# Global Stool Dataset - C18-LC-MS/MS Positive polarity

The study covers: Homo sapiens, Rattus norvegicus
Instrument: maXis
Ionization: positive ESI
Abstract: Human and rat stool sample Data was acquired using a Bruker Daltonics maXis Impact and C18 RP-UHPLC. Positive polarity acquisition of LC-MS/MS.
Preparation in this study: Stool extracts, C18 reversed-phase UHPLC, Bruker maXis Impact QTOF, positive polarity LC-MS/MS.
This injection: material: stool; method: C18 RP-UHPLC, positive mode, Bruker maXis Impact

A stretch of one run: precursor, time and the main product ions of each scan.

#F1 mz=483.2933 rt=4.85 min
[102.071=1406 124.083=787 131.073=446 133.089=9999 134.094=415 144.080=3186 146.096=447 155.102=496 166.094=1738 175.103=527 177.116=6118 178.120=735 180.107=580 188.108=471 199.098=572 221.143=1876 243.124=443 287.155=555 349.191=418 375.207=514 481.277=503]

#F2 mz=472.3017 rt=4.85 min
[89.063=493 102.071=5629 111.075=833 113.062=411 120.084=534 124.084=2512 131.075=478 133.089=9999 134.092=720 146.097=1456 155.102=1200 159.104=536 175.100=406 177.116=4279 178.120=687 180.106=915 182.097=1593 221.140=592 347.178=2514 348.181=568]

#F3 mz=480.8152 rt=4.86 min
[102.071=1588 111.077=467 124.083=1722 131.076=945 133.089=9999 134.093=737 135.108=428 144.080=2290 146.097=687 155.103=1035 166.093=738 177.117=6855 178.121=761 180.106=674 188.104=414 199.102=448 221.143=1203 283.183=418 287.154=545 326.131=770 331.178=693 338.132=624 375.213=403 463.258=481 479.261=550]

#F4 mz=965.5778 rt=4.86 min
[133.089=227 134.092=69 177.116=149 180.106=67 305.194=59 945.606=65 961.617=101 962.620=78 963.621=68 965.576=9999]

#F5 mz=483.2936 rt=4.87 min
[102.069=975 124.084=921 131.073=831 133.089=9999 134.092=1230 144.081=3630 155.105=921 166.091=1907 168.108=759 177.117=7431 178.118=762 180.105=1802 188.108=788 196.109=752 199.095=863 221.144=2453 305.167=741 326.133=1349 331.182=939 338.132=1456 347.177=950 358.186=1831 359.194=964 361.196=2195 375.210=798 391.198=1090 435.227=752 481.274=741]

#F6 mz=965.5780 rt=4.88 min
[112.048=111 133.089=357 139.041=108 141.060=104 155.075=445 156.087=160 168.065=99 177.111=161 178.122=93 180.107=96 195.081=120 205.108=101 293.198=129 305.189=93 306.045=103 309.091=98 331.084=123 337.167=110 343.163=147 361.140=134 364.152=100 464.184=98 573.186=94 708.250=105 821.402=106 962.374=100 962.567=127 965.578=9999]

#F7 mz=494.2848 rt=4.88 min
[102.068=420 110.074=404 120.083=370 124.083=757 126.096=348 133.090=1230 144.083=394 146.099=565 155.103=329 156.084=387 166.097=514 168.108=423 177.117=675 180.106=1764 187.147=373 194.124=327 206.083=526 221.144=337 232.099=368 249.123=329 251.089=327 265.173=356 266.078=332 273.081=348 292.178=389 491.276=731 491.777=1449 494.285=9999]

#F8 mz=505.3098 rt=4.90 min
[102.070=751 120.084=421 122.069=405 124.084=675 133.090=9999 134.093=743 144.082=2561 146.100=983 155.103=980 166.094=2737 168.107=408 175.058=421 175.102=779 177.118=6337 178.120=811 180.107=931 188.108=662 199.104=405 210.094=803 210.119=438 221.146=1510 261.139=691 265.173=718 305.169=529 375.211=477 419.239=429]

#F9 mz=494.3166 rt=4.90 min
[102.071=3830 124.085=3108 131.074=456 133.090=9999 134.094=587 146.098=1654 155.104=1174 168.107=871 175.102=428 177.118=4372 178.121=579 180.106=949 206.087=482 221.144=610]

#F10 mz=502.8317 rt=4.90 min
[102.071=1880 124.084=1027 131.074=436 133.091=9999 134.093=630 144.081=2998 146.099=1027 155.104=1020 166.096=1243 177.118=7011 180.107=484 210.093=638 221.145=1566 331.187=515]

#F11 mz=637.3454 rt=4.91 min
[343.178=3652 344.186=9999 345.188=2079 469.273=1782 470.277=598 512.258=1333 513.260=410 637.348=4157]

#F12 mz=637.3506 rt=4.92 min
[343.180=5786 344.189=9999 345.190=3247 346.192=441 469.275=2411 470.279=764 512.259=1715 513.263=622 637.351=4489]

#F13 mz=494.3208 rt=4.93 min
[102.071=5244 111.077=561 124.085=3093 131.075=526 133.091=9999 134.094=624 146.099=1278 155.104=1039 177.118=3283]

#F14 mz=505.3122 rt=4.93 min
[102.072=1459 117.096=652 124.085=1122 131.076=511 133.091=9999 134.094=606 144.082=3645 146.098=547 155.104=761 166.095=2093 175.104=466 177.118=7250 178.122=899 180.106=451 188.109=665 199.100=483 221.146=1927 331.185=476 391.206=534 393.223=453 435.231=426 463.265=454]

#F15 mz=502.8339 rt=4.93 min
[102.072=2522 117.095=437 124.086=1257 131.075=815 133.091=9999 134.094=597 144.082=2971 146.098=994 155.105=986 166.094=1450 177.118=6806 178.120=586 180.107=641 221.146=1136 239.157=456 287.156=523 305.166=401 419.239=457 479.263=516]

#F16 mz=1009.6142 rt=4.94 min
[132.077=61 133.090=287 155.076=82 175.105=117 177.117=222 178.121=70 180.110=58 205.115=57 221.146=115 573.370=56 637.361=57 988.631=55 1005.674=88 1006.668=96 1007.065=50 1009.614=9999]

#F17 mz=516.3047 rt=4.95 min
[110.078=187 120.084=236 126.094=185 133.090=1124 144.082=931 146.102=202 155.105=284 166.095=563 168.108=187 177.116=861 180.108=594 188.112=188 196.095=217 221.141=294 224.108=375 226.127=858 229.158=199 233.079=208 233.142=227 240.125=215 277.104=265 287.154=241 306.191=666 345.155=180 513.294=815 513.796=1221 514.298=410 516.303=9999]

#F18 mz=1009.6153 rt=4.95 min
[130.091=169 133.090=333 134.094=152 141.060=97 155.074=114 175.101=156 177.119=237 178.122=98 181.050=90 191.093=101 199.102=100 215.146=103 223.149=108 265.064=93 293.202=123 342.204=95 357.119=89 367.189=144 375.141=105 492.219=95 518.193=92 764.278=111 989.653=150 1005.676=149 1006.670=148 1007.223=89 1007.901=125 1009.616=9999]

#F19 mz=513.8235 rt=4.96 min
[102.072=2971 120.087=820 124.085=1891 133.091=9999 134.096=1561 136.083=925 144.082=2861 146.066=986 146.100=1036 155.102=2136 165.026=820 166.095=2612 177.118=6171 180.107=3491 188.109=1061 196.095=770 207.121=875 215.127=870 221.146=1471 233.082=881 262.136=1000 265.168=980 277.105=995 287.167=875 301.144=795 357.196=1285 368.162=775 389.221=915]

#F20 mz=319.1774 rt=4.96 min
[106.073=2442 123.047=4345 124.080=3501 126.096=2981 134.101=3518 136.079=4423 141.081=2384 148.081=3730 157.069=2269 157.106=2192 164.074=3828 166.092=3115 176.072=2981 180.109=3828 188.080=2578 194.126=8671 195.132=2654 196.103=2732 211.132=2519 228.108=3174 256.107=3537 269.140=4404 270.145=3942 271.155=3230 272.155=3115 284.164=3403 285.169=9999 299.184=4558]

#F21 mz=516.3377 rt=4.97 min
[102.072=5024 111.078=587 124.086=2624 133.092=9999 134.094=912 146.099=1510 155.106=1614 175.102=481 177.119=4416 178.123=445 221.147=475]

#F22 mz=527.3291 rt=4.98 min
[102.071=1242 124.086=860 131.075=539 133.092=9999 134.095=823 144.083=4582 146.099=637 155.105=1129 166.097=2084 175.103=618 177.119=8734 178.122=634 188.110=690 221.147=2136 265.174=541 287.158=466 331.187=404 435.239=413]

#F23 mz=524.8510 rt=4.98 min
[102.072=1505 124.086=1258 131.075=453 133.092=9999 134.095=568 144.083=2903 146.099=509 155.105=972 166.097=1233 175.103=407 177.119=6352 178.124=579 188.110=514 221.147=1557 523.296=465]

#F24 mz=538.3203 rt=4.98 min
[133.091=525 134.097=79 144.083=477 166.096=262 174.080=64 177.119=479 178.123=61 188.108=141 189.051=55 210.123=66 218.107=90 221.147=145 233.081=121 240.121=68 251.091=64 277.106=119 321.138=67 331.187=60 513.302=82 535.314=925 535.813=1027 536.313=371 536.812=131 538.321=9999]

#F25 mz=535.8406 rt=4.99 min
[131.077=620 133.092=9999 134.095=708 144.082=4359 166.096=2948 175.102=628 177.119=6918 180.108=905 188.110=2348 189.051=1020 196.094=839 199.101=693 210.125=579 218.105=1170 221.148=1862 233.079=2135 240.122=940 251.092=846 262.138=1316 265.177=682 277.105=1640 284.149=781 306.168=719 513.296=1311 513.798=917]

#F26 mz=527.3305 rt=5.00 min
[102.072=1084 124.086=1129 131.076=589 133.092=9999 134.095=948 144.083=3635 146.100=430 155.105=893 166.097=2058 177.120=5854 178.123=704 188.110=543 221.147=1662 287.159=546 331.186=505 347.185=442 419.244=439 435.241=456]

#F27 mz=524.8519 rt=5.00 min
[102.072=1647 124.086=965 131.075=608 133.092=9999 134.095=716 135.109=416 144.083=2995 146.100=545 155.105=983 166.097=1459 175.102=428 177.120=7182 178.123=494 180.109=440 221.147=1680 349.199=420 507.300=404 523.297=461]

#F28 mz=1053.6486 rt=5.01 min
[133.091=413 175.103=84 177.119=296 178.122=119 180.110=61 221.151=73 265.180=65 1032.668=57 1049.695=189 1050.714=115 1051.710=58 1053.649=9999]

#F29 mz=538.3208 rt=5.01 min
[102.072=119 126.096=99 133.092=959 134.096=118 144.083=565 146.101=110 166.096=411 168.108=103 174.073=105 177.118=873 180.109=250 187.070=160 188.111=105 196.094=112 218.107=158 221.146=121 233.079=101 236.106=112 240.123=106 262.139=107 277.109=168 287.160=112 303.149=100 535.313=710 535.812=976 536.317=552 536.816=145 538.321=9999]

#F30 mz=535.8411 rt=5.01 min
[102.072=1932 117.095=602 124.085=1108 133.091=9999 134.096=1902 144.083=5057 146.099=1275 155.106=654 166.096=2967 177.119=7360 178.123=664 180.110=2530 188.109=1483 196.094=928 210.126=938 218.108=1131 221.147=2023 232.088=690 233.081=1180 240.125=1190 243.134=758 262.134=837 265.174=824 277.109=1657 479.265=981 513.302=934 513.795=618]

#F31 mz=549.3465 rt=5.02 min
[102.073=1421 124.086=859 133.092=9999 134.096=1189 144.083=4560 146.099=568 155.105=1435 166.098=2358 175.106=806 177.121=7773 178.122=1202 180.111=1449 188.111=928 199.134=467 221.150=1883 222.153=408 243.133=485 265.176=516 287.160=610 331.186=478 391.216=429 393.224=458 435.238=703 479.272=506 525.310=430 530.318=590]

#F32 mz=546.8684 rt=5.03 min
[102.073=1889 124.087=1235 131.077=767 133.092=9999 134.096=580 144.083=3720 146.101=936 155.107=1688 166.097=3767 168.113=615 175.105=487 177.121=7743 178.125=846 180.112=655 188.112=771 199.105=404 199.136=425 221.149=2293 240.116=712 265.180=555 287.162=465 419.249=469 435.243=436 479.275=448 481.285=409]

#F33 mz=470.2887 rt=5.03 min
[110.077=720 124.083=556 126.098=1032 133.095=458 152.077=607 156.084=1651 166.094=3117 168.108=476 178.093=740 180.110=2256 182.103=1052 271.163=456 272.164=573 285.179=956 303.181=436 344.190=1855 345.198=9999 346.146=3474 346.201=2595 347.185=1207 468.328=771 470.288=3491]

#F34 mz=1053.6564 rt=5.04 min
[131.076=169 133.093=920 135.099=225 155.078=200 175.108=178 175.123=207 177.123=601 180.109=328 181.058=254 181.113=153 199.113=234 245.126=151 263.151=238 265.181=169 286.180=184 293.198=225 301.081=213 327.193=200 331.101=171 488.328=155 523.288=196 544.308=177 557.316=202 588.311=168 618.401=149 1048.432=195 1049.682=223 1053.656=9999]

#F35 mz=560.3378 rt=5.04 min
[133.092=550 134.096=97 144.084=532 166.098=248 177.121=474 178.123=86 180.109=73 188.113=137 196.094=58 210.126=58 218.108=64 221.148=146 233.081=118 240.126=70 262.140=81 265.177=77 277.109=91 284.153=68 321.136=55 331.188=61 535.319=73 535.819=60 557.331=912 557.831=1268 558.334=446 558.833=152 560.339=9999]

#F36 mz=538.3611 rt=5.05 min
[102.074=4118 124.087=2912 131.077=602 133.093=9999 134.096=535 146.101=1597 155.107=1482 177.122=4067 221.151=402]

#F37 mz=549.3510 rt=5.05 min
[102.074=1043 124.088=835 131.077=430 133.094=9999 134.096=724 144.085=4050 146.102=571 155.108=695 166.098=1654 175.105=474 177.122=6591 178.124=560 188.112=839 221.150=1720 265.179=474 331.191=482 435.244=423]

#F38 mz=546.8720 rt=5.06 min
[102.073=1171 124.087=1124 131.077=410 133.093=9999 134.097=715 144.085=3957 146.101=627 155.107=946 166.099=1648 175.106=469 177.121=6528 178.126=581 188.112=775 221.150=1825]

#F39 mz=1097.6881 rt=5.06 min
[133.093=329 177.122=185 1093.736=186 1094.738=88 1097.692=9999]

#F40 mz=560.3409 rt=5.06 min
[133.093=669 134.095=53 144.085=466 166.100=415 177.121=520 180.113=62 188.112=216 210.125=70 218.109=74 221.150=175 229.060=74 233.082=102 240.124=64 243.131=64 262.142=80 265.178=82 277.110=92 287.161=75 331.190=66 375.218=55 419.252=58 535.315=58 535.817=77 557.332=798 557.834=770 558.334=350 558.835=73 560.342=9999]

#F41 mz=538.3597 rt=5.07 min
[102.074=3969 111.080=828 124.088=2213 131.077=485 133.094=9999 134.097=604 146.102=1161 155.108=1368 168.115=476 177.122=3430 180.112=723 221.150=596]

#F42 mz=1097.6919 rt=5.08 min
[131.077=73 133.093=374 134.096=71 168.106=59 175.104=62 177.121=230 178.124=113 179.137=77 180.108=52 219.135=56 221.150=78 303.191=57 309.212=55 321.202=63 343.108=54 1076.707=57 1093.745=155 1094.742=135 1095.515=56 1095.710=61 1097.693=9999]

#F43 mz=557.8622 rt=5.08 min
[102.074=2644 117.098=410 124.088=1798 131.077=401 133.094=9999 134.097=792 144.085=2946 146.102=1142 155.107=1108 159.110=430 166.100=1758 168.112=511 175.106=599 177.122=5214 178.127=716 180.113=849 188.112=978 199.137=598 221.151=1172 233.085=789 240.130=487 262.139=599 265.180=485 277.114=414 365.170=420 535.320=493]

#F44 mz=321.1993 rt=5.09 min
[108.087=7939 109.091=1053 122.105=469 126.099=2353 134.105=823 136.083=8559 137.085=655 150.099=9999 151.104=1102 168.111=6596 169.114=738 178.096=3571 179.099=566 196.108=2095 197.110=592 233.177=1213 261.172=598 275.190=875]

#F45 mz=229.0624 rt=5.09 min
[127.061=740 128.069=3662 129.077=2274 131.056=1774 139.063=1626 145.073=646 155.067=1263 156.069=472 157.073=9999 158.077=1511 167.059=539 168.065=1194 173.067=842 180.091=771 182.106=666 184.061=2098 185.070=4455 186.072=569 229.061=2619]

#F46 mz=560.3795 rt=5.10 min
[102.075=4323 111.079=598 117.099=453 124.089=2641 131.079=428 133.095=9999 134.097=566 146.102=1944 155.109=1903 175.107=409 177.123=4799 178.127=445 221.151=423]

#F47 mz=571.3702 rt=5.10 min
[102.074=1216 124.088=846 131.079=484 133.095=9999 134.098=716 144.086=4433 146.103=498 155.109=823 166.100=2634 175.107=590 177.123=7265 178.126=628 188.115=993 199.107=400 210.130=458 221.152=1813 265.181=539 287.165=435 331.191=411 375.223=445 569.349=415]

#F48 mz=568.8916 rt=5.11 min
[102.074=1449 124.088=1197 131.079=464 133.095=9999 134.097=619 144.086=3383 146.103=641 155.109=1041 166.100=1821 175.107=576 177.124=6904 178.127=480 188.115=826 221.152=1772 265.180=504]

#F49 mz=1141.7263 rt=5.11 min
[133.094=462 134.098=57 175.108=77 177.123=298 178.127=65 219.136=52 221.151=84 1120.743=67 1121.747=61 1137.776=217 1138.778=157 1139.783=66 1141.731=9999]

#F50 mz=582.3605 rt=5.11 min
[131.078=52 133.094=591 134.097=60 142.046=53 144.086=467 166.099=381 177.123=537 178.126=57 180.112=57 188.114=128 189.056=55 210.129=66 218.111=58 221.153=123 233.084=103 240.127=105 262.141=82 277.112=107 557.339=73 579.352=1051 579.853=1291 580.353=567 580.856=222 582.362=9999]

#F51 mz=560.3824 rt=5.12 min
[102.075=4538 111.081=527 124.089=2756 133.095=9999 134.098=818 146.104=1561 155.109=1894 177.124=3652 221.153=534]
